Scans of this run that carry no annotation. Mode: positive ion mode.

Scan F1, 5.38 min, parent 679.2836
• 365.137: 100
• 337.106: 48
• 338.108: 23
• 149.059: 13
• 328.203: 10
• 362.695: 10
• 365.235: 10
• 334.095: 10
• 172.078: 9
• 569.658: 9

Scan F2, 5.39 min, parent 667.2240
• 353.079: 100
• 354.082: 39
• 355.077: 16
• 665.290: 6
• 337.109: 6
• 149.057: 6
• 197.012: 5
• 351.808: 5
• 356.086: 5
• 309.839: 5

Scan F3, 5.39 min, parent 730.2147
• 434.075: 100
• 416.066: 45
• 435.080: 26
• 149.060: 24
• 419.243: 14
• 105.030: 13
• 109.100: 12
• 417.073: 10
• 309.036: 10
• 337.109: 9

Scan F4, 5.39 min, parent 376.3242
• 149.060: 100
• 105.034: 17
• 150.062: 15
• 374.323: 6
• 337.102: 6
• 106.038: 4
• 255.231: 3
• 191.082: 3
• 360.000: 3
• 163.071: 3

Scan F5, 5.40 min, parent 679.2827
• 365.137: 100
• 337.106: 53
• 366.136: 33
• 338.112: 26
• 367.149: 20
• 487.366: 11
• 541.140: 11
• 366.224: 10
• 291.192: 10
• 131.091: 9

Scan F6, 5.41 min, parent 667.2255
• 353.079: 100
• 354.084: 17
• 337.111: 11
• 355.079: 9
• 351.215: 9
• 335.178: 6
• 665.465: 6
• 254.041: 6
• 149.059: 5
• 155.088: 5

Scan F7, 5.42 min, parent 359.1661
• 149.060: 100
• 105.033: 98
• 163.076: 80
• 150.062: 22
• 151.073: 15
• 164.078: 14
• 106.036: 12
• 129.055: 8
• 171.143: 8
• 111.041: 8

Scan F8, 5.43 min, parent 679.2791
• 365.135: 100
• 337.108: 51
• 366.138: 20
• 365.232: 15
• 119.085: 14
• 677.364: 13
• 338.101: 12
• 141.095: 10
• 453.229: 10
• 99.045: 9

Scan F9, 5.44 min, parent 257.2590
• 103.076: 100
• 164.080: 74
• 163.077: 72
• 97.100: 59
• 237.191: 56
• 201.189: 52
• 153.167: 48
• 121.100: 46
• 193.146: 46
• 107.084: 44

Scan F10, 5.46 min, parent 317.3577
• 149.059: 100
• 105.033: 39
• 150.063: 30
• 263.236: 18
• 299.257: 17
• 165.128: 15
• 111.077: 13
• 179.145: 12
• 155.138: 12
• 253.257: 11

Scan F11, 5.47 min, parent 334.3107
• 149.059: 100
• 105.033: 17
• 150.063: 12
• 281.252: 9
• 332.318: 9
• 299.257: 9
• 197.154: 6
• 263.241: 6
• 106.036: 5
• 177.162: 5

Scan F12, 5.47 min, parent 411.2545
• 409.198: 100
• 389.195: 12
• 177.091: 11
• 105.031: 10
• 395.208: 9
• 379.282: 9
• 245.130: 8
• 390.209: 8
• 393.263: 7
• 138.063: 7

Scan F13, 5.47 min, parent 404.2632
• 191.106: 100
• 237.149: 96
• 135.080: 34
• 107.050: 20
• 245.137: 17
• 192.112: 17
• 238.153: 16
• 371.243: 9
• 227.128: 8
• 201.146: 5

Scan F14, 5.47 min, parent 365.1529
• 363.233: 100
• 363.181: 61
• 241.255: 57
• 131.091: 51
• 257.184: 51
• 158.909: 49
• 174.079: 49
• 191.107: 49
• 352.670: 49
• 121.100: 47

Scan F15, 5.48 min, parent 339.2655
• 337.104: 100
• 105.035: 7
• 337.238: 6
• 296.190: 5
• 337.196: 5
• 147.124: 4
• 165.129: 4
• 265.214: 4
• 301.183: 4
• 303.151: 4

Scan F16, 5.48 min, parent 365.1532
• 243.092: 100
• 217.077: 68
• 130.082: 61
• 187.110: 59
• 135.075: 57
• 129.062: 55
• 341.121: 55
• 363.249: 52
• 141.090: 48
• 179.083: 48

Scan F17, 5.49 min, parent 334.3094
• 149.061: 100
• 150.065: 22
• 105.034: 19
• 299.255: 9
• 293.200: 7
• 149.137: 6
• 281.245: 6
• 109.100: 6
• 202.106: 6
• 306.161: 6

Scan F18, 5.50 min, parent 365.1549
• 363.215: 100
• 219.206: 86
• 278.227: 86
• 149.023: 83
• 314.186: 83
• 178.915: 79
• 218.236: 79
• 137.102: 76
• 268.699: 76
• 275.158: 76

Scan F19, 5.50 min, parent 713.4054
• 201.112: 100
• 111.045: 84
• 101.059: 82
• 273.164: 74
• 495.263: 71
• 709.400: 57
• 710.343: 57
• 312.181: 51
• 402.229: 51
• 441.211: 51

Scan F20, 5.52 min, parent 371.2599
• 171.101: 100
• 189.110: 68
• 127.110: 56
• 227.128: 38
• 128.113: 35
• 105.074: 25
• 273.168: 25
• 285.137: 24
• 243.139: 23
• 369.216: 23

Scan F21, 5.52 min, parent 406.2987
• 371.243: 100
• 201.145: 48
• 245.141: 46
• 227.129: 46
• 372.245: 37
• 125.097: 13
• 246.138: 13
• 373.247: 12
• 228.130: 11
• 167.107: 10

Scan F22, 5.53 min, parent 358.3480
• 163.075: 100
• 105.036: 43
• 164.079: 16
• 170.107: 10
• 322.313: 9
• 340.319: 9
• 163.026: 9
• 303.222: 9
• 245.139: 8
• 259.133: 8

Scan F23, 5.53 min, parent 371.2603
• 189.112: 100
• 227.129: 66
• 369.363: 64
• 125.099: 61
• 131.085: 46
• 127.112: 42
• 314.077: 28
• 128.115: 27
• 149.144: 27
• 106.992: 25

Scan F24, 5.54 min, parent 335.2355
• 321.260: 100
• 150.062: 95
• 195.123: 66
• 333.203: 51
• 149.056: 47
• 195.103: 44
• 207.169: 42
• 195.169: 37
• 315.192: 37
• 131.978: 36

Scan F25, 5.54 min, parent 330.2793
• 149.059: 100
• 105.033: 25
• 295.226: 13
• 150.063: 12
• 259.209: 10
• 151.027: 10
• 125.055: 8
• 190.127: 8
• 211.129: 8
• 131.084: 7

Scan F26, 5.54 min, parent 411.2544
• 177.089: 100
• 389.252: 74
• 157.097: 72
• 191.112: 63
• 178.091: 54
• 178.971: 52
• 375.717: 52
• 128.989: 50
• 163.079: 50
• 348.698: 50

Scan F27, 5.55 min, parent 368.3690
• 366.141: 100
• 366.214: 67
• 120.102: 60
• 127.111: 49
• 257.159: 46
• 259.139: 44
• 148.121: 38
• 152.099: 38
• 304.234: 38
• 192.109: 35

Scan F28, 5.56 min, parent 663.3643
• 227.128: 100
• 625.339: 91
• 336.153: 84
• 328.091: 78
• 155.110: 72
• 475.234: 72
• 109.102: 69
• 295.216: 69
• 439.202: 69
• 646.958: 69

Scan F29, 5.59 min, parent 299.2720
• 257.247: 100
• 245.229: 25
• 239.237: 24
• 258.251: 22
• 275.260: 21
• 96.089: 17
• 123.117: 16
• 103.076: 15
• 136.120: 15
• 153.126: 14

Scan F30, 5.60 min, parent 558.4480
• 541.395: 100
• 415.247: 36
• 542.398: 35
• 177.111: 34
• 117.091: 33
• 215.197: 29
• 265.163: 29
• 525.304: 27
• 133.085: 25
• 188.150: 24

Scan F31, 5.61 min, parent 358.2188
• 163.076: 100
• 191.106: 49
• 161.097: 24
• 105.033: 17
• 356.350: 13
• 192.110: 12
• 135.077: 10
• 164.079: 10
• 325.238: 7
• 138.138: 6

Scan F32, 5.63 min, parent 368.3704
• 366.142: 100
• 335.219: 43
• 282.272: 37
• 189.095: 33
• 199.214: 33
• 277.215: 33
• 298.154: 33
• 197.051: 31
• 126.092: 30
• 243.198: 30

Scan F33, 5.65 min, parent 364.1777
• 283.267: 100
• 128.987: 96
• 327.255: 96
• 163.112: 89
• 179.140: 82
• 327.292: 82
• 141.090: 79
• 129.127: 75
• 243.098: 75
• 287.209: 75

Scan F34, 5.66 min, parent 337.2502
• 335.220: 100
• 191.107: 52
• 190.092: 41
• 243.151: 41
• 317.154: 40
• 133.088: 38
• 161.127: 38
• 195.133: 35
• 109.106: 33
• 177.090: 33

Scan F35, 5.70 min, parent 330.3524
• 149.060: 100
• 105.033: 30
• 163.075: 23
• 150.066: 20
• 295.223: 17
• 91.052: 14
• 175.143: 12
• 219.209: 12
• 266.903: 10
• 144.010: 9

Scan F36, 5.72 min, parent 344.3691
• 163.076: 100
• 105.035: 32
• 149.059: 29
• 119.049: 23
• 164.077: 16
• 342.371: 16
• 200.949: 8
• 261.057: 7
• 327.259: 7
• 199.068: 6

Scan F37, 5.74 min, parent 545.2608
• 507.498: 100
• 227.203: 87
• 543.348: 67
• 442.487: 60
• 283.163: 58
• 211.249: 56
• 366.289: 56
• 500.992: 56
• 199.135: 53
• 338.259: 53

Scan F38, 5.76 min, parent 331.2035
• 149.059: 100
• 105.033: 12
• 251.206: 11
• 150.069: 10
• 171.102: 9
• 321.064: 9
• 168.090: 8
• 191.008: 8
• 195.183: 8
• 271.123: 8

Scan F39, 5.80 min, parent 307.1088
• 291.195: 100
• 125.097: 26
• 292.198: 25
• 165.093: 24
• 153.092: 24
• 263.199: 24
• 245.193: 14
• 171.102: 14
• 135.079: 14
• 151.111: 11

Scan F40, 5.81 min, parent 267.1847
• 98.984: 100
• 155.048: 33
• 211.109: 13
• 267.188: 7
• 177.170: 5
• 141.064: 5
• 242.755: 5
• 251.204: 5
• 265.246: 5
• 121.098: 4

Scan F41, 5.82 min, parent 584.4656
• 575.926: 100
• 576.427: 75
• 261.108: 59
• 582.380: 34
• 374.325: 26
• 317.210: 25
• 402.356: 23
• 227.201: 22
• 428.406: 21
• 577.438: 21

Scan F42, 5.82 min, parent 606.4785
• 277.177: 100
• 598.441: 84
• 227.196: 75
• 597.936: 63
• 227.128: 62
• 604.360: 49
• 341.364: 46
• 403.353: 46
• 599.073: 46
• 372.349: 43

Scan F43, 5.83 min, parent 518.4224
• 509.887: 100
• 510.386: 75
• 510.890: 63
• 340.359: 21
• 341.357: 18
• 296.333: 13
• 511.383: 11
• 512.976: 10
• 227.201: 9
• 321.169: 9

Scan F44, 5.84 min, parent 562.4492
• 553.914: 100
• 554.415: 94
• 554.907: 66
• 227.202: 62
• 555.425: 57
• 514.815: 56
• 388.344: 51
• 560.384: 51
• 360.307: 49
• 512.334: 43

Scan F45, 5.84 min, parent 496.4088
• 487.871: 100
• 488.374: 80
• 184.073: 49
• 488.877: 35
• 463.277: 13
• 468.325: 12
• 258.108: 12
• 293.221: 12
• 402.351: 11
• 388.341: 11

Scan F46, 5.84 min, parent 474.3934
• 465.857: 100
• 466.361: 46
• 466.858: 24
• 336.242: 11
• 296.336: 9
• 454.339: 9
• 340.355: 9
• 244.244: 9
• 468.321: 8
• 161.094: 7

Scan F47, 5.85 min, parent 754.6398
• 227.200: 100
• 336.236: 69
• 292.212: 63
• 296.330: 43
• 337.239: 33
• 365.136: 32
• 387.195: 32
• 751.425: 32
• 221.117: 30
• 283.321: 29

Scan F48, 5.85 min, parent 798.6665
• 296.330: 100
• 292.215: 65
• 380.257: 60
• 227.203: 38
• 796.540: 36
• 796.482: 35
• 796.409: 34
• 109.065: 30
• 435.302: 30
• 532.438: 30

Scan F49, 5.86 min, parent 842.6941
• 336.239: 100
• 296.332: 80
• 424.286: 78
• 292.212: 60
• 116.108: 43
• 381.264: 39
• 297.335: 38
• 468.314: 38
• 380.262: 37
• 839.472: 37

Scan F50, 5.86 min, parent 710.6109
• 227.203: 100
• 296.331: 55
• 365.134: 50
• 415.245: 50
• 679.390: 47
• 177.112: 45
• 693.401: 45
• 183.166: 43
• 165.127: 41
• 227.122: 41

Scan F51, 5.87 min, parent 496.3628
• 184.073: 100
• 104.107: 62
• 125.001: 61
• 478.336: 51
• 487.861: 22
• 133.087: 21
• 185.078: 21
• 479.319: 16
• 291.212: 15
• 328.228: 14

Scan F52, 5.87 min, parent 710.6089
• 248.185: 100
• 478.249: 92
• 261.134: 78
• 292.215: 76
• 227.160: 73
• 275.207: 70
• 312.163: 70
• 407.275: 70
• 708.565: 70
• 333.185: 68

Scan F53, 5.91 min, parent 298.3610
• 257.248: 100
• 258.253: 26
• 275.258: 14
• 237.226: 10
• 197.056: 9
• 209.085: 9
• 251.190: 9
• 185.014: 9
• 247.195: 9
• 139.076: 8

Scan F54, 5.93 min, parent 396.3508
• 379.306: 100
• 239.149: 51
• 133.085: 47
• 380.311: 39
• 177.114: 17
• 229.216: 17
• 185.191: 14
• 273.243: 13
• 381.309: 9
• 155.099: 9

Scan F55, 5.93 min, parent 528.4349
• 511.383: 100
• 512.383: 32
• 371.227: 25
• 273.241: 18
• 177.112: 18
• 221.140: 16
• 133.086: 12
• 229.217: 10
• 265.163: 8
• 230.220: 6

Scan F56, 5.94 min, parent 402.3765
• 283.263: 100
• 284.269: 37
• 318.203: 14
• 99.049: 14
• 388.769: 14
• 323.259: 13
• 227.058: 12
• 94.067: 12
• 133.090: 11
• 145.047: 11

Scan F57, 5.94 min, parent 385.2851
• 196.093: 100
• 138.090: 36
• 105.074: 14
• 183.117: 13
• 197.099: 13
• 139.084: 12
• 177.127: 12
• 165.088: 11
• 199.133: 11
• 329.169: 11

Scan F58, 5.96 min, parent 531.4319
• 528.409: 100
• 522.891: 67
• 529.412: 36
• 523.393: 36
• 523.900: 32
• 529.341: 28
• 322.353: 17
• 133.086: 17
• 125.095: 16
• 512.389: 16

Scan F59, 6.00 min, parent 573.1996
• 567.915: 100
• 365.131: 97
• 566.927: 89
• 322.346: 86
• 261.105: 83
• 319.221: 83
• 314.289: 81
• 251.159: 75
• 323.738: 75
• 555.380: 69

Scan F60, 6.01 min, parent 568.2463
• 149.060: 100
• 341.103: 57
• 193.086: 36
• 105.033: 29
• 342.109: 18
• 194.088: 11
• 565.883: 9
• 150.062: 9
• 106.036: 8
• 566.339: 7

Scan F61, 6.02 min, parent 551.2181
• 149.060: 100
• 105.033: 57
• 193.085: 54
• 150.064: 21
• 544.905: 19
• 545.405: 18
• 194.088: 14
• 341.104: 13
• 545.908: 13
• 549.345: 10

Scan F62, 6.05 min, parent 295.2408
• 179.143: 100
• 277.215: 50
• 257.246: 32
• 163.109: 21
• 107.085: 17
• 293.208: 17
• 95.084: 16
• 149.132: 15
• 135.118: 15
• 161.132: 15

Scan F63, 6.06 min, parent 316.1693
• 177.091: 100
• 178.094: 22
• 105.033: 19
• 149.061: 12
• 113.094: 7
• 245.223: 5
• 123.939: 5
• 282.254: 4
• 127.077: 4
• 165.126: 4

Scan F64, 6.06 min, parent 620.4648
• 321.111: 100
• 603.414: 97
• 604.412: 64
• 322.114: 45
• 321.240: 35
• 493.959: 26
• 149.025: 25
• 444.669: 25
• 190.113: 24
• 268.172: 24

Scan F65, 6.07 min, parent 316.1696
• 177.091: 100
• 178.093: 15
• 105.034: 13
• 149.060: 13
• 123.042: 5
• 106.038: 4
• 150.064: 4
• 191.179: 4
• 121.101: 3
• 209.186: 3

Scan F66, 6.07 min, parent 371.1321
• 105.033: 100
• 163.075: 100
• 283.263: 95
• 106.035: 22
• 310.310: 18
• 284.260: 15
• 369.142: 15
• 313.045: 11
• 238.014: 10
• 262.994: 10

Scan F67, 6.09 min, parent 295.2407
• 277.215: 100
• 257.246: 32
• 107.088: 30
• 179.142: 27
• 259.207: 27
• 151.110: 27
• 279.230: 27
• 161.131: 26
• 135.115: 22
• 278.220: 20

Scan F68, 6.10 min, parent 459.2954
• 191.107: 100
• 323.162: 27
• 135.077: 26
• 309.206: 24
• 163.074: 23
• 192.110: 20
• 414.072: 13
• 107.050: 11
• 339.048: 11
• 310.052: 10

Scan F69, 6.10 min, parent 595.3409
• 177.091: 100
• 377.197: 53
• 273.169: 48
• 401.216: 41
• 105.033: 21
• 473.275: 16
• 402.218: 16
• 577.294: 16
• 201.112: 14
• 578.299: 14

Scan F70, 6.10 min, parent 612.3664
• 177.091: 100
• 401.216: 67
• 377.197: 55
• 273.169: 53
• 105.033: 35
• 577.302: 26
• 595.309: 21
• 473.274: 20
• 178.095: 20
• 111.044: 13

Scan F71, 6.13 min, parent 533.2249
• 362.129: 100
• 363.132: 17
• 503.137: 10
• 105.034: 9
• 399.112: 9
• 163.075: 6
• 381.100: 5
• 504.142: 3
• 364.122: 3
• 301.110: 2

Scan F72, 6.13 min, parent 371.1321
• 105.033: 100
• 163.076: 83
• 310.096: 15
• 309.100: 11
• 120.102: 11
• 165.083: 11
• 125.979: 10
• 157.159: 10
• 179.184: 10
• 297.043: 10

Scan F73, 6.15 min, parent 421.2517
• 321.142: 100
• 124.054: 38
• 403.277: 38
• 338.040: 34
• 133.081: 33
• 135.119: 31
• 163.070: 31
• 227.136: 31
• 242.176: 31
• 143.102: 30

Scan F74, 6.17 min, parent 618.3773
• 601.323: 100
• 602.327: 82
• 201.113: 68
• 321.237: 61
• 615.363: 33
• 419.271: 31
• 133.085: 28
• 227.197: 27
• 484.229: 27
• 388.812: 26

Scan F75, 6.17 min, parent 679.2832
• 365.135: 100
• 337.104: 40
• 366.139: 17
• 335.219: 13
• 338.106: 12
• 319.712: 9
• 331.210: 9
• 339.269: 9
• 149.062: 8
• 153.108: 8

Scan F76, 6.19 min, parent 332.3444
• 149.059: 100
• 240.267: 43
• 105.032: 42
• 91.055: 37
• 150.027: 29
• 237.070: 24
• 123.082: 22
• 106.039: 18
• 224.021: 18
• 229.157: 18

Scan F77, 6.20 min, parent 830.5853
• 227.200: 100
• 813.516: 24
• 313.268: 17
• 228.206: 17
• 487.370: 11
• 229.204: 11
• 231.119: 11
• 163.069: 8
• 216.199: 8
• 825.020: 8

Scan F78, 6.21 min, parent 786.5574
• 227.200: 100
• 228.204: 23
• 770.499: 15
• 335.126: 14
• 783.453: 10
• 532.360: 9
• 597.313: 9
• 281.139: 8
• 769.494: 8
• 112.048: 8

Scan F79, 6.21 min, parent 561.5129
• 227.203: 100
• 333.272: 57
• 159.115: 47
• 554.914: 47
• 121.072: 43
• 196.092: 42
• 480.469: 40
• 113.096: 38
• 526.021: 38
• 541.318: 38

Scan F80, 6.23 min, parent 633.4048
• 335.125: 100
• 336.128: 17
• 321.237: 16
• 319.220: 6
• 573.166: 6
• 217.051: 5
• 337.139: 5
• 397.273: 5
• 574.187: 4
• 322.107: 4

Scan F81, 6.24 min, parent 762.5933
• 745.531: 100
• 393.160: 95
• 667.392: 86
• 760.940: 84
• 372.245: 78
• 224.146: 76
• 759.420: 76
• 365.140: 73
• 113.094: 68
• 155.110: 68

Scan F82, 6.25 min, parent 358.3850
• 163.075: 100
• 105.034: 29
• 301.134: 11
• 164.076: 10
• 310.325: 9
• 301.158: 7
• 107.067: 7
• 323.223: 6
• 109.102: 6
• 274.044: 5

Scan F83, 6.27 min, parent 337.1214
• 335.126: 100
• 114.094: 20
• 257.109: 19
• 309.134: 18
• 271.113: 18
• 105.029: 16
• 101.063: 15
• 151.095: 15
• 319.200: 15
• 334.893: 15

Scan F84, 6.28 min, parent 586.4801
• 569.428: 100
• 570.426: 27
• 133.088: 18
• 415.259: 16
• 243.228: 15
• 265.164: 12
• 221.141: 12
• 177.110: 12
• 287.258: 11
• 244.236: 10

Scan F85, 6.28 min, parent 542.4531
• 525.399: 100
• 526.402: 33
• 371.230: 25
• 177.111: 25
• 243.232: 19
• 133.083: 18
• 287.260: 15
• 527.399: 12
• 262.115: 11
• 327.201: 10

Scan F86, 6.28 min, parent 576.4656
• 301.141: 100
• 279.160: 21
• 567.925: 15
• 149.024: 13
• 302.143: 11
• 568.428: 8
• 205.086: 7
• 432.373: 5
• 227.129: 4
• 280.161: 3

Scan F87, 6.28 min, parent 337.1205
• 335.127: 100
• 316.129: 75
• 151.095: 67
• 151.112: 55
• 279.100: 51
• 314.130: 47
• 134.090: 41
• 267.066: 41
• 321.245: 41
• 271.211: 39

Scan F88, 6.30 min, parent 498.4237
• 481.373: 100
• 482.378: 29
• 243.229: 20
• 177.112: 19
• 327.201: 14
• 133.086: 13
• 244.233: 10
• 287.256: 10
• 199.206: 9
• 483.375: 8

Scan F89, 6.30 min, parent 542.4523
• 525.399: 100
• 133.086: 39
• 221.134: 37
• 526.400: 30
• 371.225: 24
• 177.113: 21
• 288.261: 21
• 539.383: 15
• 265.157: 15
• 243.233: 14

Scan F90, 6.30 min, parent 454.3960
• 437.347: 100
• 283.175: 28
• 133.086: 19
• 438.348: 19
• 243.232: 17
• 177.111: 14
• 221.136: 13
• 287.256: 12
• 284.177: 10
• 265.165: 8

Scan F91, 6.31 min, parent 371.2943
• 369.383: 100
• 324.334: 18
• 119.085: 8
• 147.116: 8
• 325.330: 8
• 144.082: 7
• 351.301: 7
• 369.722: 7
• 355.289: 7
• 180.143: 7

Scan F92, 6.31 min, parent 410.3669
• 393.322: 100
• 133.085: 55
• 177.110: 47
• 239.150: 45
• 394.324: 28
• 287.258: 14
• 244.232: 13
• 349.293: 12
• 155.104: 12
• 155.181: 12

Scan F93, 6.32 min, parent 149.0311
• 121.028: 100
• 111.040: 33
• 105.031: 26

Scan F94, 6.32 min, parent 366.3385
• 349.295: 100
• 195.122: 81
• 133.087: 35
• 324.327: 28
• 350.298: 28
• 243.095: 21
• 196.125: 18
• 163.076: 16
• 199.203: 15
• 114.954: 15

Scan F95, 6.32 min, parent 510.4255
• 501.886: 100
• 502.388: 69
• 227.206: 55
• 233.075: 32
• 507.280: 32
• 507.378: 29
• 228.205: 28
• 402.347: 28
• 486.821: 27
• 324.360: 24

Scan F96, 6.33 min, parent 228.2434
• 163.940: 100
• 204.966: 54
• 181.950: 43
• 209.155: 38
• 174.008: 35
• 105.076: 32
• 110.095: 32
• 105.034: 31
• 173.134: 29
• 199.007: 29

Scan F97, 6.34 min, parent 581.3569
• 227.122: 100
• 227.198: 73
• 255.230: 73
• 177.110: 70
• 253.179: 70
• 189.090: 68
• 544.324: 68
• 522.167: 65
• 579.314: 62
• 228.126: 59

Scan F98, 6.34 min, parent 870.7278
• 324.361: 100
• 296.330: 79
• 424.288: 73
• 293.217: 68
• 606.536: 64
• 455.165: 61
• 364.272: 55
• 380.258: 55
• 282.324: 50
• 443.205: 50

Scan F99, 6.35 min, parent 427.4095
• 324.326: 100
• 325.329: 19
• 326.331: 4
• 424.827: 3
• 425.331: 2

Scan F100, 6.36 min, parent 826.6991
• 177.112: 100
• 336.241: 98
• 380.262: 83
• 824.627: 72
• 248.186: 67
• 325.373: 65
• 292.211: 63
• 483.215: 57
• 100.116: 54
• 160.133: 54

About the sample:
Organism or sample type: Homo sapiens
MS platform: maXis
This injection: material: skin swab
Dataset: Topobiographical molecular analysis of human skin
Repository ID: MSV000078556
